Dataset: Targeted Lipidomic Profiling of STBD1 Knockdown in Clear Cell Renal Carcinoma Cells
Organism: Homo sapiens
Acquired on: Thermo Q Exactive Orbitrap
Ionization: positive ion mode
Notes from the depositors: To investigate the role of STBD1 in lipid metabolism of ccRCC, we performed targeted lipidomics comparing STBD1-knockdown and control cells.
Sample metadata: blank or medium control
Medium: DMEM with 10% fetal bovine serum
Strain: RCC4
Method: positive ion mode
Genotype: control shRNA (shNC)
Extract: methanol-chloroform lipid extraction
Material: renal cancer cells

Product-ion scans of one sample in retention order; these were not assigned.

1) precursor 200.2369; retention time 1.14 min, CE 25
|m/z|intensity|
|:---|:---|
|85.102|1|
|200.237|100|

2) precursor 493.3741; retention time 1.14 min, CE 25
|m/z|intensity|
|:---|:---|
|102.128|100|

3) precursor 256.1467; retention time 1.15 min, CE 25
|m/z|intensity|
|:---|:---|
|88.076|100|
|102.092|81|

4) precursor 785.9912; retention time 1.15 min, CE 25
|m/z|intensity|
|:---|:---|
|91.863|94|
|180.131|95|
|226.126|96|
|322.715|100|
|423.008|93|

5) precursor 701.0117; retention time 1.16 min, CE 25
|m/z|intensity|
|:---|:---|
|94.982|76|
|361.202|87|
|528.056|88|
|609.398|100|

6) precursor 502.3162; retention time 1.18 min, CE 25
|m/z|intensity|
|:---|:---|
|88.113|100|
|119.086|17|
|135.081|2|

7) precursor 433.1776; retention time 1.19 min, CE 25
|m/z|intensity|
|:---|:---|
|119.086|100|
|120.089|12|
|135.080|8|
|136.084|7|

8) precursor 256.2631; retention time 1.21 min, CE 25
|m/z|intensity|
|:---|:---|
|88.076|1|
|256.264|100|

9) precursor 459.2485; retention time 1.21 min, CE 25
|m/z|intensity|
|:---|:---|
|119.086|100|
|135.080|15|
|220.789|4|
|281.138|4|
|378.777|4|
|415.213|6|

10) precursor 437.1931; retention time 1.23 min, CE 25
|m/z|intensity|
|:---|:---|
|303.120|1|
|437.194|100|

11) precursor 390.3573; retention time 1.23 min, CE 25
|m/z|intensity|
|:---|:---|
|284.295|9|
|328.321|17|
|372.348|1|
|390.358|100|

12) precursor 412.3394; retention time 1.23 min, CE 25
|m/z|intensity|
|:---|:---|
|103.080|1|
|103.088|1|
|412.340|100|

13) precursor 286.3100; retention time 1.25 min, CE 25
|m/z|intensity|
|:---|:---|
|97.039|2|
|190.886|2|
|228.882|2|
|230.248|12|
|251.201|6|
|269.211|4|
|286.310|100|

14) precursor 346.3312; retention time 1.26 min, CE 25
|m/z|intensity|
|:---|:---|
|88.077|1|
|102.092|1|
|284.295|16|
|328.321|1|
|346.332|100|

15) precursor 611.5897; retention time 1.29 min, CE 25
|m/z|intensity|
|:---|:---|
|284.295|10|
|309.294|4|
|310.291|100|
|356.074|2|
|611.590|49|

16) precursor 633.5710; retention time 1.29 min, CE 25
|m/z|intensity|
|:---|:---|
|116.933|1|
|190.030|1|
|345.724|1|
|633.573|100|

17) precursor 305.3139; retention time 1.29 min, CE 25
|m/z|intensity|
|:---|:---|
|97.481|1|
|122.967|1|
|305.315|100|

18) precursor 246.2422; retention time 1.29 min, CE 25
|m/z|intensity|
|:---|:---|
|246.112|2|
|246.150|4|
|246.186|4|
|246.206|4|
|246.243|100|

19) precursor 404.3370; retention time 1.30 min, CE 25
|m/z|intensity|
|:---|:---|
|88.076|12|
|133.830|9|
|168.970|9|
|186.186|100|
|228.195|11|
|238.059|9|
|244.191|16|
|246.206|32|
|262.200|31|
|295.264|9|

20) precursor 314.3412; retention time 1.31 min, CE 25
|m/z|intensity|
|:---|:---|
|174.185|1|
|314.342|100|

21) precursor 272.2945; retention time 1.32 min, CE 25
|m/z|intensity|
|:---|:---|
|76.076|1|
|88.076|1|
|100.076|1|
|188.170|1|
|214.007|1|
|254.248|25|
|272.295|100|

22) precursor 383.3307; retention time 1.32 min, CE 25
|m/z|intensity|
|:---|:---|
|119.085|6|
|142.066|5|
|383.331|100|

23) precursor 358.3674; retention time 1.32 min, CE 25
|m/z|intensity|
|:---|:---|
|125.887|3|
|216.977|3|
|296.331|7|
|358.368|100|

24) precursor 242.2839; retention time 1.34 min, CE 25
|m/z|intensity|
|:---|:---|
|242.120|1|
|242.245|2|
|242.284|100|

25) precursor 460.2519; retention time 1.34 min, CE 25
|m/z|intensity|
|:---|:---|
|119.086|100|
|129.054|3|
|135.081|25|
|147.066|3|
|281.139|4|
|415.211|6|

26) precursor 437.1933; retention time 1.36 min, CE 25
|m/z|intensity|
|:---|:---|
|303.120|1|
|437.194|100|

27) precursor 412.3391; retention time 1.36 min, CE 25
|m/z|intensity|
|:---|:---|
|80.948|2|
|89.232|2|
|97.484|4|
|99.741|2|
|101.208|2|
|116.729|2|
|138.443|3|
|181.327|2|
|412.340|100|

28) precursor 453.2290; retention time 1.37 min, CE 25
|m/z|intensity|
|:---|:---|
|102.128|100|
|116.103|6|
|157.173|5|
|402.108|5|

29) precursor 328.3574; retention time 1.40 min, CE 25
|m/z|intensity|
|:---|:---|
|103.089|5|
|107.995|5|
|179.079|5|
|230.247|32|
|284.296|13|
|310.311|10|
|328.358|100|

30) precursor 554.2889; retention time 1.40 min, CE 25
|m/z|intensity|
|:---|:---|
|93.070|20|
|103.039|17|
|354.798|13|
|413.270|100|
